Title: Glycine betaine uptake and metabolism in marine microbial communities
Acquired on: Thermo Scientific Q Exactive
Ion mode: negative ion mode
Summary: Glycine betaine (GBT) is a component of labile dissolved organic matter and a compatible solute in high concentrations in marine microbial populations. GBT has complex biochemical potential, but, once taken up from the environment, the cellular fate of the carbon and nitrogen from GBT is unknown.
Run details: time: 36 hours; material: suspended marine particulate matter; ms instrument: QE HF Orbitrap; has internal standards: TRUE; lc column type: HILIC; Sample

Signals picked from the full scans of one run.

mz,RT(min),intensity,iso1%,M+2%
169.0975,9.66,3.5e4,-,-
126.9025,9.68,1.8e5,-,-
97.9719,9.68,1.3e5,-,-
128.8996,9.68,1.2e5,-,-
144.9690,9.68,6.5e4,-,-
142.9719,9.69,1.9e5,-,-
89.9684,9.69,1.2e5,-,-
172.0066,9.69,4.6e4,-,-
208.9022,9.71,8.1e4,-,-
303.9794,9.71,3.4e4,-,-
162.9815,9.71,3.2e4,-,-
74.9389,9.72,2.0e5,-,-
140.9748,9.72,1.9e5,-,-
87.9714,9.72,1.9e5,-,-
193.9785,9.72,1.4e5,-,-
197.9727,9.72,1.0e5,-,-
125.9453,9.72,5.7e4,-,-
301.9827,9.74,5.0e4,-,-
152.0013,9.75,1.4e5,-,-
187.0970,9.77,3.0e5,-,-
150.0550,9.77,5.9e4,-,-
94.9559,9.78,8.3e4,-,-
184.0067,9.80,3.1e5,-,-
60.8694,9.80,2.3e5,-,-
92.9587,9.80,2.1e5,-,-
191.0192,9.80,2.1e5,-,-
112.9845,9.80,1.7e5,-,-
108.9363,9.80,9.6e4,-,-
135.0289,9.80,6.5e4,-,-
112.9220,9.82,4.1e5,-,-
65.0133,9.82,3.5e5,-,-
216.0987,9.82,3.4e5,-,-
148.8629,9.82,3.3e5,-,-
150.8857,9.82,1.5e5,-,-
66.0085,9.82,1.4e5,-,-
107.0239,9.82,1.4e5,-,-
138.0662,9.82,1.3e5,-,-
149.0456,9.82,1.2e5,-,-
124.0505,9.82,1.1e5,-,-
108.0192,9.82,1.1e5,-,-
152.8828,9.82,1.1e5,-,-
93.0082,9.82,9.9e4,-,-
111.0188,9.82,9.7e4,-,-
179.8596,9.82,8.1e4,-,-
172.0276,9.82,7.9e4,-,-
161.0457,9.82,6.5e4,-,-
202.8279,9.82,6.2e4,-,-
242.1038,9.82,6.1e4,-,-
110.9249,9.83,4.9e5,-,-
204.8249,9.83,1.2e5,-,-
114.9192,9.83,9.7e4,-,-
268.8012,9.83,8.7e4,-,-
89.0232,9.83,8.3e4,-,-
170.9129,9.83,7.4e4,-,-
162.8416,9.85,2.0e5,-,-
107.0433,9.85,1.8e5,-,-
215.0325,9.85,1.8e5,-,-
122.0348,9.85,1.8e5,-,-
159.0666,9.85,1.8e5,-,-
247.9408,9.85,1.6e5,-,-
65.9972,9.85,1.6e5,-,-
211.9763,9.85,1.5e5,-,-
172.0622,9.85,1.4e5,-,-
175.0618,9.85,1.1e5,-,-
155.0205,9.85,1.1e5,-,-
224.9716,9.85,1.1e5,-,-
168.9157,9.85,9.0e4,-,-
113.9228,9.85,8.8e4,-,-
146.0715,9.85,6.2e4,-,-
145.0510,9.86,5.6e5,-,-
121.0508,9.86,2.8e5,-,-
159.9046,9.86,2.7e5,-,-
120.0556,9.86,2.4e5,-,-
112.9981,9.86,2.1e5,-,-
135.8938,9.86,2.0e5,-,-
164.8386,9.86,2.0e5,-,-
172.8296,9.86,1.5e5,-,-
117.0182,9.86,1.4e5,-,-
138.0187,9.86,1.1e5,-,-
177.0775,9.86,1.0e5,-,-
162.0664,9.86,1.0e5,-,-
111.0552,9.86,1.0e5,-,-
100.0393,9.86,7.9e4,-,-
125.0346,9.86,7.8e4,-,-
100.0029,9.86,7.7e4,-,-
96.0080,9.86,6.3e4,-,-
167.8360,9.88,4.5e5,-,-
171.8307,9.88,3.4e5,-,-
170.8325,9.88,2.8e5,-,-
115.0753,9.88,2.5e5,-,-
168.8355,9.88,1.6e5,-,-
101.0233,9.88,1.5e5,-,-
74.9607,9.88,1.1e5,-,-
173.8280,9.88,1.0e5,-,-
146.0238,9.90,9.1e4,-,-
60.9564,9.91,2.4e5,-,-
227.9926,9.91,1.8e5,-,-
63.9994,9.91,1.3e5,-,-
253.0929,9.93,6.0e5,-,-
60.9777,9.93,1.6e5,-,-
180.0660,9.93,1.2e5,-,-
193.9973,9.93,9.6e4,-,-
199.1700,9.93,9.6e4,-,-
61.0107,9.94,1.5e5,-,-
256.2363,9.94,1.4e5,-,-
61.0022,9.96,4.1e5,-,-
87.0439,9.96,2.5e5,-,-
87.0076,9.96,1.9e5,-,-
141.0005,9.96,1.1e5,-,-
82.0286,9.97,2.9e5,-,-
111.0552,9.97,1.7e5,-,-
188.9946,9.97,1.5e5,-,-
74.0234,9.97,1.5e5,-,-
95.0239,9.97,1.5e5,-,-
348.8698,9.97,1.4e5,-,-
171.1383,9.97,1.1e5,-,-
60.8696,9.99,5.4e5,-,-
123.9010,9.99,4.1e5,-,-
118.0400,10.00,1.8e5,-,-
72.9919,10.00,1.3e5,-,-
187.0609,10.00,1.0e5,-,-
105.0446,10.02,2.7e5,-,-
60.9667,10.02,2.2e5,-,-
186.0780,10.02,2.0e5,-,-
147.0667,10.02,1.6e5,-,-
293.1760,10.02,9.9e4,-,-
88.0028,10.04,1.6e5,-,-
189.0773,10.04,1.2e5,-,-
249.9702,10.05,1.7e5,-,-
169.0083,10.05,1.5e5,-,-
222.9145,10.05,1.4e5,-,-
206.9927,10.05,1.2e5,-,-
60.9565,10.07,3.4e5,-,-
122.9674,10.07,2.3e5,-,-
257.9392,10.07,1.9e5,-,-
227.9896,10.08,1.9e5,-,-
284.2679,10.08,1.2e5,-,-
164.0345,10.08,1.2e5,-,-
171.1383,10.10,1.3e5,-,-
157.0115,10.13,1.2e5,-,-
129.0183,10.14,6.1e5,-,-
85.0283,10.14,2.2e5,-,-
168.0159,10.14,1.2e5,-,-
141.0004,10.14,1.0e5,-,-
199.1698,10.16,1.1e5,-,-
166.0535,10.17,4.9e5,-,-
246.9298,10.17,2.5e5,-,-
238.9485,10.17,2.0e5,-,-
101.0233,10.19,1.4e5,-,-
129.0911,10.19,1.2e5,-,-
228.9317,10.21,1.3e5,-,-
188.9538,10.21,1.2e5,-,-
346.8720,10.22,1.9e5,-,-
146.0238,10.22,1.1e5,-,-
115.0390,10.24,1.8e5,-,-
102.0548,10.24,1.7e5,-,-
138.0662,10.24,1.4e5,-,-
111.0552,10.24,1.4e5,-,-
91.0290,10.25,5.2e5,-,-
92.0242,10.25,2.6e5,-,-
186.0778,10.25,1.8e5,-,-
124.0505,10.25,1.6e5,-,-
110.0347,10.25,1.0e5,-,-
99.0188,10.25,9.0e4,-,-
122.0348,10.27,1.1e5,-,-
88.0028,10.27,9.4e4,-,-
162.9592,10.28,1.5e5,-,-
312.9019,10.28,8.3e4,-,-
61.0270,10.30,3.1e5,-,-
60.9668,10.30,2.0e5,-,-
203.0922,10.30,1.6e5,-,-
65.0133,10.31,2.4e5,-,-
133.0509,10.31,1.9e5,-,-
74.0235,10.31,1.1e5,-,-
138.0187,10.31,8.8e4,-,-
234.9684,10.31,7.4e4,-,-
162.0665,10.33,1.3e5,-,-
89.0232,10.37,8.8e4,-,-
61.0028,10.39,3.6e5,-,-
60.9567,10.39,2.9e5,-,-
127.0502,10.39,1.0e5,-,-
61.9980,10.40,2.4e5,-,-
256.2363,10.40,1.2e5,-,-
214.9331,10.40,1.1e5,-,-
125.8988,10.44,1.7e5,-,-
99.0188,10.44,1.6e5,-,-
60.9734,10.44,1.3e5,-,-
145.0510,10.47,5.0e5,-,-
134.0350,10.47,3.4e5,-,-
186.0780,10.47,2.6e5,-,-
122.0349,10.47,2.6e5,-,-
110.0348,10.47,1.5e5,-,-
105.0446,10.48,4.1e5,-,-
130.0400,10.48,4.0e5,-,-
118.0399,10.48,4.0e5,-,-
120.0556,10.48,3.4e5,-,-
177.0774,10.48,1.3e5,-,-
134.8938,10.48,7.3e4,-,-
61.0359,10.51,3.4e5,-,-
227.9913,10.51,1.6e5,-,-
219.0451,10.51,1.1e5,-,-
217.0481,10.53,3.6e5,-,-
348.8698,10.53,1.1e5,-,-
173.0815,10.54,2.4e5,-,-
275.0752,10.54,2.1e5,-,-
60.9801,10.57,2.8e5,-,-
227.9873,10.57,1.9e5,-,-
275.0625,10.57,1.8e5,-,-
267.0253,10.57,1.3e5,-,-
61.9911,10.57,1.2e5,-,-
316.0890,10.57,1.1e5,-,-
289.0697,10.59,2.4e5,-,-
60.8696,10.65,6.0e5,-,-
61.0043,10.65,2.2e5,-,-
175.0610,10.67,2.6e5,-,-
102.0549,10.67,1.6e5,-,-
65.0133,10.68,4.5e5,-,-
92.0242,10.68,4.4e5,-,-
105.0446,10.68,3.8e5,-,-
121.0508,10.68,3.7e5,-,-
131.0353,10.68,3.5e5,-,-
68.0130,10.68,3.4e5,-,-
157.0511,10.68,3.1e5,-,-
133.0509,10.68,2.7e5,-,-
246.1095,10.68,2.1e5,-,-
124.0505,10.68,2.0e5,-,-
95.0239,10.68,1.9e5,-,-
291.0668,10.68,8.7e4,-,-
61.0048,10.70,2.7e5,-,-
234.1346,10.70,2.1e5,-,-
147.0667,10.70,1.6e5,-,-
280.9055,10.70,1.6e5,-,-
110.0348,10.70,1.5e5,-,-
133.0397,10.70,9.9e4,-,-
198.0780,10.72,1.7e5,-,-
162.0665,10.72,1.7e5,-,-
172.0622,10.72,1.2e5,-,-
173.0458,10.72,1.2e5,-,-
134.9808,10.72,9.2e4,-,-
87.0188,10.72,8.5e4,-,-
208.9342,10.73,2.6e5,-,-
227.9898,10.73,1.9e5,-,-
201.0769,10.73,9.0e4,-,-
222.9145,10.75,1.2e5,-,-
327.1199,10.75,1.1e5,-,-
293.1761,10.75,1.0e5,-,-
95.9790,10.76,6.1e5,-,-
163.0617,10.76,3.4e5,-,-
173.9567,10.76,2.7e5,-,-
60.9565,10.76,2.6e5,-,-
232.9245,10.76,2.2e5,-,-
107.0239,10.76,2.1e5,-,-
111.0552,10.76,1.9e5,-,-
187.0615,10.76,1.2e5,-,-
96.9762,10.78,2.8e5,-,-
60.9666,10.78,2.6e5,-,-
134.9596,10.78,2.6e5,-,-
138.0662,10.78,1.9e5,-,-
188.9538,10.78,1.3e5,-,-
122.9665,10.78,1.1e5,-,-
60.8696,10.79,6.2e5,-,-
215.0324,10.81,2.6e5,-,-
195.0506,10.81,1.4e5,-,-
194.9053,10.82,4.4e5,-,-
61.0051,10.82,1.9e5,-,-
174.9537,10.82,1.8e5,-,-
161.0450,10.82,9.5e4,-,-
117.9276,10.84,1.6e5,-,-
113.0234,10.84,1.4e5,-,-
116.9333,10.86,1.3e5,-,-
88.0028,10.86,1.2e5,-,-
61.0168,10.87,2.6e5,-,-
101.0232,10.87,1.9e5,-,-
92.0494,10.87,1.7e5,-,-
237.1242,10.89,2.0e5,-,-
297.9729,10.89,1.9e5,-,-
125.0053,10.89,1.5e5,-,-
348.8699,10.89,1.4e5,-,-
256.2364,10.89,1.2e5,-,-
163.9991,10.90,1.3e5,-,-
217.0295,10.90,1.1e5,-,-
174.0765,10.92,4.1e5,-,-
271.0042,10.92,2.8e5,-,-
214.0802,10.92,2.0e5,-,-
163.9865,10.92,1.3e5,-,-
61.9912,10.92,1.2e5,-,-
141.0004,10.92,1.2e5,-,-
171.0667,10.93,3.6e5,-,-
131.0353,10.93,3.0e5,-,-
110.0348,10.93,1.9e5,-,-
89.0232,10.93,1.9e5,-,-
171.1383,10.93,1.3e5,-,-
129.0910,10.93,9.4e4,-,-
137.9396,10.93,8.1e4,-,-
273.1207,10.95,2.7e5,-,-
71.0126,10.95,2.0e5,-,-
60.9570,10.97,3.1e5,-,-
79.9561,10.97,3.1e5,-,-
114.0185,10.97,1.4e5,-,-
215.0738,10.98,1.9e5,-,-
60.9779,10.98,1.6e5,-,-
165.0397,11.00,2.0e5,-,-
117.0182,11.01,1.7e5,-,-
346.8721,11.01,1.4e5,-,-
111.0553,11.01,1.4e5,-,-
117.9275,11.03,9.3e4,-,-
80.0105,11.05,1.6e5,-,-
199.1697,11.06,1.3e5,-,-
137.9395,11.06,9.1e4,-,-
102.0548,11.06,8.4e4,-,-
345.1305,11.08,3.2e5,-,-
404.5592,11.08,2.1e5,-,-
61.0268,11.11,3.0e5,-,-
148.9609,11.11,2.9e5,-,-
61.0037,11.11,2.6e5,-,-
810.1250,11.11,1.2e5,-,-
95.0239,11.13,1.4e5,-,-
113.0233,11.13,1.4e5,-,-
122.9665,11.13,1.2e5,-,-
177.0775,11.13,1.2e5,-,-
150.0663,11.14,3.5e5,-,-
130.0400,11.16,4.4e5,-,-
144.0558,11.16,1.6e5,-,-
222.9145,11.17,1.9e5,-,-
227.9853,11.17,1.8e5,-,-
188.9537,11.17,1.6e5,-,-
156.9422,11.19,3.5e5,-,-
216.0887,11.19,1.3e5,-,-
112.9844,11.21,1.8e5,-,-
147.0289,11.21,1.1e5,-,-
118.0400,11.22,4.5e5,-,-
90.0085,11.22,2.2e5,-,-
61.0099,11.22,1.8e5,-,-
162.9592,11.22,1.5e5,-,-
256.2361,11.22,1.5e5,-,-
214.9334,11.25,1.6e5,-,-
172.9761,11.27,2.7e5,-,-
88.0392,11.27,2.3e5,-,-
61.0065,11.28,1.9e5,-,-
91.0580,11.30,4.5e5,-,-
134.9808,11.30,1.2e5,-,-
171.1384,11.30,1.1e5,-,-
60.9789,11.31,2.0e5,-,-
312.1302,11.33,4.7e5,-,-
191.0555,11.33,4.1e5,-,-
72.9919,11.33,1.9e5,-,-
78.9176,11.33,1.2e5,-,-
165.0397,11.33,1.0e5,-,-
61.0041,11.34,3.3e5,-,-
195.0505,11.34,1.9e5,-,-
85.0283,11.34,1.3e5,-,-
162.9592,11.37,1.3e5,-,-
131.0352,11.39,5.9e5,-,-
121.0508,11.39,5.8e5,-,-
92.0242,11.39,5.7e5,-,-
163.0616,11.39,5.6e5,-,-
120.0556,11.39,5.6e5,-,-
171.0668,11.39,5.6e5,-,-
118.0400,11.39,5.5e5,-,-
157.0511,11.39,5.0e5,-,-
123.0553,11.39,4.0e5,-,-
122.0348,11.39,4.0e5,-,-
159.0665,11.39,3.9e5,-,-
68.0130,11.39,3.6e5,-,-
162.0664,11.39,3.5e5,-,-
175.0615,11.39,3.3e5,-,-
189.0774,11.39,3.1e5,-,-
243.0986,11.39,2.9e5,-,-
160.0508,11.39,2.3e5,-,-
161.0453,11.39,2.2e5,-,-
95.0239,11.39,2.2e5,-,-
61.0168,11.39,2.1e5,-,-
187.0612,11.39,1.9e5,-,-
149.0459,11.39,1.8e5,-,-
99.0188,11.39,1.7e5,-,-
124.0505,11.39,1.6e5,-,-
125.0346,11.39,1.5e5,-,-
115.0389,11.40,2.3e5,-,-
210.0590,11.40,1.9e5,-,-
80.0105,11.40,1.4e5,-,-
74.0235,11.40,1.3e5,-,-
61.0031,11.42,4.1e5,-,-
177.0406,11.42,1.2e5,-,-
214.0787,11.42,1.2e5,-,-
95.9790,11.42,1.1e5,-,-
147.0290,11.44,1.1e5,-,-
133.9840,11.44,1.1e5,-,-
140.9646,11.47,4.1e5,-,-
228.0696,11.47,9.5e4,-,-
180.9574,11.48,4.6e5,-,-
112.9981,11.48,1.5e5,-,-
198.9555,11.48,1.4e5,-,-
321.0492,11.48,1.1e5,-,-
114.9351,11.50,2.3e5,-,-
171.1383,11.50,1.1e5,-,-
122.9664,11.50,1.1e5,-,-
186.0779,11.51,4.4e5,-,-
101.0232,11.51,1.6e5,-,-
154.0613,11.51,9.3e4,-,-
283.6372,11.51,8.8e4,-,-
